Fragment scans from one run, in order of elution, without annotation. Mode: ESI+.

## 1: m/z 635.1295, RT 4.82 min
635.129	100
617.910	1
581.419	1
575.228	2
224.063	1

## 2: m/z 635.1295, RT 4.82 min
635.126	100
617.109	9
589.235	5
576.233	27
575.948	8
575.227	96
566.238	6
561.226	4
561.201	12
557.220	13
553.197	6
548.204	5
547.927	5
519.236	10
518.190	8
516.211	28
515.547	5
515.204	30
501.256	6
501.190	22
492.255	18
489.215	11
489.192	13
487.210	18
484.153	6
476.185	14
474.205	7
463.751	6
463.205	6
461.234	21
457.199	4
430.174	8
376.266	6
225.166	18
224.066	14
93.071	19

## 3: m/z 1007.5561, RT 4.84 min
1007.552	77
962.544	7
961.550	32
949.509	63
938.539	4
933.510	8
909.479	17
905.519	27
904.514	100
903.506	15
893.483	13
869.443	14
865.461	4
864.483	52
854.449	4
853.454	37
852.448	15
824.453	31
809.424	9
795.405	5
758.401	6
753.369	7
741.446	5
740.358	25
726.465	4
725.467	7
712.441	3
671.285	3
661.290	3
563.397	6
547.232	4
363.089	7
347.096	4
257.063	4
217.157	5
84.017	3

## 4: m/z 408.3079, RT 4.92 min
406.290	9
391.337	3
367.126	2
363.302	3
362.303	16
349.131	2
266.173	14
251.180	11
251.058	2
251.044	3
250.938	1
250.278	2
250.258	2
250.178	74
248.160	2
222.180	12
221.245	3
221.174	100
220.166	5
206.151	9
206.122	5
195.122	12
193.138	2
187.224	24
186.220	44
178.119	9
165.111	7
164.105	7
150.089	6
137.077	4
133.083	2
122.057	9
108.040	3
94.025	3
89.060	5
81.018	60

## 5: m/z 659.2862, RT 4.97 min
659.295	100
656.729	1
637.697	1
637.305	3
627.373	1
627.282	24
595.252	2
578.142	1
564.086	1
559.990	1
557.140	1
555.234	2
552.276	1
534.585	1
529.379	1
503.304	2
430.091	2
405.215	2
403.245	1
342.164	2
341.700	1
341.664	3
297.077	2
243.176	1

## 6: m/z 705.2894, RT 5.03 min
705.287	4
675.275	32
674.748	2
674.406	3
674.271	100
673.259	24
644.254	11
643.252	73
629.234	2
616.247	2
614.251	8
611.227	5
600.225	3
599.228	24
588.231	4
587.225	10
586.257	4
558.214	5
557.214	41
556.203	4
555.201	2
543.239	2
531.236	2
527.205	14
525.189	5
515.313	2
512.180	2
472.544	2
449.160	2
419.316	5
334.154	3
272.100	5
134.980	3
119.084	4
93.069	3
55.055	4

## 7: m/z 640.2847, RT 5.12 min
640.283	3
608.257	2
581.270	3
580.264	2
567.251	5
566.247	100
565.244	9
548.237	3
538.252	3
522.257	9
504.247	14
503.241	1
494.260	1
493.217	1
481.256	9
480.249	5
478.265	1
478.231	1
466.231	16
465.228	4
421.234	2
420.230	1

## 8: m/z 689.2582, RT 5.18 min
689.257	15
671.243	5
661.263	3
657.232	19
639.216	3
629.282	3
629.234	7
615.225	3
614.209	8
613.236	4
611.224	3
603.251	14
602.373	3
602.249	100
601.242	53
599.219	6
598.219	54
597.206	14
596.203	3
587.224	16
581.214	6
579.258	23
569.216	17
543.235	12
537.189	7
528.211	5
525.188	6
517.226	3
515.208	4
478.235	3
450.172	3
435.116	3
409.253	4
353.228	12
162.099	3
151.147	3

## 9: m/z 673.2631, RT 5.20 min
673.263	100
645.274	8
645.204	5
643.249	21
642.245	75
641.382	6
641.237	19
619.251	4
615.254	5
614.243	9
611.229	5
596.249	5
582.280	7
581.214	19
566.215	6
557.217	4
556.205	44
550.398	4
541.182	73
537.183	4
535.358	5
523.174	27
518.185	5
517.192	7
511.173	10
508.183	8
497.193	6
493.191	4
484.224	8
453.191	4
410.140	5
324.136	7
267.148	5
249.009	5
239.233	5
69.032	9

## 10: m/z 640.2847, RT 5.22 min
640.285	6
596.291	7
581.271	5
580.262	4
567.302	2
567.255	7
567.218	2
566.367	2
566.248	100
565.243	7
549.236	2
548.234	6
538.251	9
533.222	2
532.243	3
522.259	10
506.224	2
504.249	13
503.242	4
494.261	4
493.255	2
493.218	4
481.253	8
480.253	6
477.229	3
476.248	2
474.238	2
467.236	2
466.232	21
465.229	6
463.218	2
460.253	2
422.238	2
421.197	2
420.235	2
197.107	2

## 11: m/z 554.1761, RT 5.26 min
429.088	3
415.038	1
372.103	2
371.197	1
371.101	35
356.070	6
355.070	100
341.018	4
297.082	6
281.051	20
266.999	10
224.064	2
223.137	1
223.064	44
207.032	4
147.064	1
73.046	7

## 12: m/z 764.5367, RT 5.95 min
764.532	60
747.508	4
729.495	9
586.457	8
585.780	2
585.571	2
585.451	100
567.440	11
515.373	2
493.402	2
423.274	7
405.262	12
387.250	2
355.069	2
351.232	2
337.273	5
335.258	28
333.245	3
325.238	12
323.259	2
309.241	5
309.221	2
307.227	20
305.210	6
303.233	2
261.219	2
249.182	2
233.191	12
231.174	4
215.178	3
203.179	2
149.132	2
135.116	2
131.084	2
119.085	2
109.102	2

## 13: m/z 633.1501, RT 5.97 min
633.151	100
629.614	1
629.233	3
618.745	1
379.209	1
360.064	5
358.068	3
357.073	4
356.066	1
346.012	2
345.029	4
345.010	5
344.011	3
342.018	3
327.981	4
285.045	2
283.049	10
282.049	5
281.051	2
270.203	1
270.056	2
270.002	5
268.026	1
267.999	6
267.043	1
267.010	5
224.064	3
209.194	1
208.031	8
207.033	1
76.047	4
75.043	2
74.053	3
73.086	1
73.047	15
45.014	1

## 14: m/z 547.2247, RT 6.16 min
544.280	2
529.210	4
514.187	2
471.143	3
455.196	5
382.177	5
381.251	2
381.175	78
372.102	3
371.333	2
371.191	2
371.101	46
370.046	5
365.144	8
355.430	2
355.070	26
323.097	6
308.159	3
307.223	2
307.158	81
297.084	18
281.051	5
267.032	2
253.019	7
251.148	3
233.139	16
223.763	2
223.193	2
223.137	5
223.063	100
207.031	6
175.097	2
167.928	3
150.042	2
149.043	4
73.047	5

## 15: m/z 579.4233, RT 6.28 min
579.425	66
551.282	1
535.270	5
323.180	23
313.794	13
313.352	5
313.270	47
304.692	3
304.673	7
272.299	7
267.238	2
267.157	88
244.886	2
178.049	22
161.199	3
161.131	42
95.130	2
95.106	3
95.083	39
71.962	5
71.093	5
71.048	100
69.070	18
46.991	13

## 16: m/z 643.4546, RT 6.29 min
643.455	100
571.403	1
561.377	2
545.381	2
536.172	1
531.365	3
517.348	1
505.352	1
405.260	1
389.335	1
389.302	1
389.230	20
387.215	1
371.221	1
334.205	1
333.294	1
333.204	30
331.188	2
315.198	1
311.258	6
307.150	1
251.126	2
235.131	1
221.116	1
121.102	1
97.100	1
85.102	1
85.066	1
83.085	1
69.069	3
57.034	1

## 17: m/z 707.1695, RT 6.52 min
707.168	100
704.180	1
703.263	1
703.034	1
361.237	2
359.062	3
358.062	2
356.069	2
346.012	1
343.012	4
283.053	1
281.053	3
270.988	2
269.992	1
226.063	5
88.074	5
76.046	1
74.063	1
74.046	3

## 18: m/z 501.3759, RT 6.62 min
501.376	100
455.187	6
243.911	1
243.895	2
88.050	6
83.073	2
83.050	12

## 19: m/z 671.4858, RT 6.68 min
671.484	90
654.482	8
653.470	25
583.981	13
583.497	3
583.398	70
571.397	7
570.507	8
567.282	20
559.508	2
559.449	5
559.403	24
544.267	10
543.489	6
543.450	5
543.367	47
542.460	3
542.396	100
541.384	41
531.363	13
418.294	2
418.260	10
262.154	25
171.224	4
171.200	23

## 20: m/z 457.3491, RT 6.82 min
457.348	100
122.702	8

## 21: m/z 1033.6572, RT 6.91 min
1033.654	100
1015.651	45
988.118	17
987.625	64
975.577	8
963.610	26
959.610	16
946.623	8
945.780	8
945.601	15
923.580	12
892.646	12
891.848	9
891.563	16
877.544	13
823.484	8
811.504	7
807.380	9
785.485	18
766.742	8
759.472	7
755.435	10
751.481	27
741.414	9
739.001	9
718.411	12
705.230	16
676.088	7
621.177	12
465.214	21
317.116	9
266.062	22
261.219	10
123.116	24
62.913	8
60.044	24

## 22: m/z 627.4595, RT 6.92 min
627.462	100
399.853	14
371.212	11
361.737	4
361.702	17
317.272	5
317.207	95
316.326	3
315.252	2
315.194	24
242.286	27
98.097	55
97.063	4

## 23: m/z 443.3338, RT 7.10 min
443.327	100
86.945	14

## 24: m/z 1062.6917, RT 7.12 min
1062.689	100
1047.149	8
1044.679	21
1016.636	12
976.615	18
970.844	4
970.596	5
965.617	7
964.618	12
935.622	5
934.599	8
912.598	26
894.568	6
867.631	5
826.522	9
811.479	6
810.489	12
784.473	6
780.504	4
772.475	17
772.333	8
752.493	7
740.379	9
702.426	23
652.743	11
649.356	5
622.009	10
618.359	3
599.194	5
590.420	3
504.451	4
480.466	5
326.904	8
315.190	10
144.091	14
99.879	4

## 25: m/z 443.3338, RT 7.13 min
443.337	100
404.884	9
263.991	2
263.953	11

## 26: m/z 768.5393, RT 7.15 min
768.537	64
681.471	13
677.650	1
321.182	4
88.114	10
88.076	100
60.044	4

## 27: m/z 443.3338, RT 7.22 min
443.337	100
212.932	10

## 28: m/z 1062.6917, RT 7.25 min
1062.693	64
1044.683	50
1017.647	8
1016.657	100
1016.603	8
978.576	13
976.616	31
975.641	20
975.595	8
974.641	43
952.615	10
936.593	14
935.612	15
934.631	15
895.582	14
894.574	18
882.531	8
881.529	12
880.554	7
867.557	8
852.499	21
841.528	9
840.534	9
828.522	11
827.465	8
826.519	7
824.505	30
785.470	8
780.510	18
779.496	8
766.457	10
746.449	18
738.454	12
710.431	16
632.466	8
415.122	19

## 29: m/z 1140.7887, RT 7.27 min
1140.785	7
759.469	3
567.431	2
297.268	2
279.228	1
213.006	1
102.142	4
102.091	100
101.121	2
101.073	29
60.044	54

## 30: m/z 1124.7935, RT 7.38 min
1124.795	100
1121.960	1
1121.814	1
1121.347	1
1118.619	1
1005.698	2
909.509	1
848.709	1
843.602	1
303.733	1
103.092	1
102.864	1
102.130	2
102.091	62
101.069	12
98.927	2
60.084	2
60.045	54

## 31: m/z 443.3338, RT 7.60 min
443.332	100
441.449	11

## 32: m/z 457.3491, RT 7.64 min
457.354	100
383.230	2
383.190	8
219.927	4

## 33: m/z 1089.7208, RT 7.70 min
1089.719	100
1086.401	1
1083.453	2
1082.816	1
1072.697	1
1071.972	2
1071.713	1
1068.164	3
1056.605	3
1053.722	2
1048.523	1
1048.476	2
1045.015	1
1044.365	1
1043.670	12
1003.639	10
964.616	1
962.660	2
962.612	3
580.724	3
546.133	1
430.009	1
131.064	2
88.073	2
40.970	2

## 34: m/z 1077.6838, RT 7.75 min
1077.682	100
1071.633	1
1031.676	8
1020.702	1
1020.638	4
1019.741	1
1019.639	9
1005.647	1
1004.614	2
980.196	1
979.609	2
977.268	1
976.342	1
975.634	2
975.551	1
975.270	1
974.638	8
970.326	4
965.376	1
963.621	3
954.393	1
936.751	1
935.619	4
934.732	1
934.615	12
933.604	1
925.618	2
923.822	1
923.633	1
923.578	3
922.573	11
896.192	1
894.657	1
894.589	4
758.780	1
647.339	3

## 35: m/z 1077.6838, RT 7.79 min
1077.689	100
1072.121	1
1034.129	1
1025.379	1
1025.344	2
1019.644	11
1007.971	2
1003.686	1
1003.634	2
979.608	9
977.549	1
976.082	2
975.967	2
975.712	2
975.655	5
974.649	4
973.638	5
970.701	3
968.593	1
967.560	2
966.851	1
963.629	2
962.583	2
956.549	2
939.559	3
936.221	1
935.615	8
935.498	1
935.257	3
934.612	18
928.756	2
923.593	7
922.573	2
898.265	1
894.587	11
536.318	2

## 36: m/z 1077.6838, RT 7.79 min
1077.695	81
1032.429	10
1031.684	100
1019.642	55
978.615	13
975.652	70
974.765	8
974.646	83
973.638	26
968.647	12
963.618	39
935.611	18
934.616	93
933.612	9
924.056	12
923.771	8
923.589	52
922.549	21
919.591	10
905.569	26
894.579	57
867.537	10
851.712	9
839.527	13
825.515	21
810.486	45
751.470	11
715.654	17
697.661	9
689.381	21
635.343	22
616.428	17
598.419	25
487.727	10
401.237	8
60.042	16

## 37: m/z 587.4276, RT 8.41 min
331.261	5
331.189	100
275.162	71
269.142	4
201.056	1
201.007	7

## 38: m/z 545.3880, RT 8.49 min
512.821	24
487.352	20
349.248	8
349.181	81
312.659	19
312.383	9
186.219	100
69.070	100
57.031	46

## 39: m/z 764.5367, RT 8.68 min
663.453	2
102.091	100
101.071	10
60.044	89

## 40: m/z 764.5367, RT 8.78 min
764.539	37
102.091	100
101.071	8
60.083	1
60.044	32

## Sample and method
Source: Thapsia garganica
Preparation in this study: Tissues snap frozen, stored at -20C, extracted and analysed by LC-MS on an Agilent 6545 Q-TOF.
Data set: Thapsia Chemical Defense
Tags: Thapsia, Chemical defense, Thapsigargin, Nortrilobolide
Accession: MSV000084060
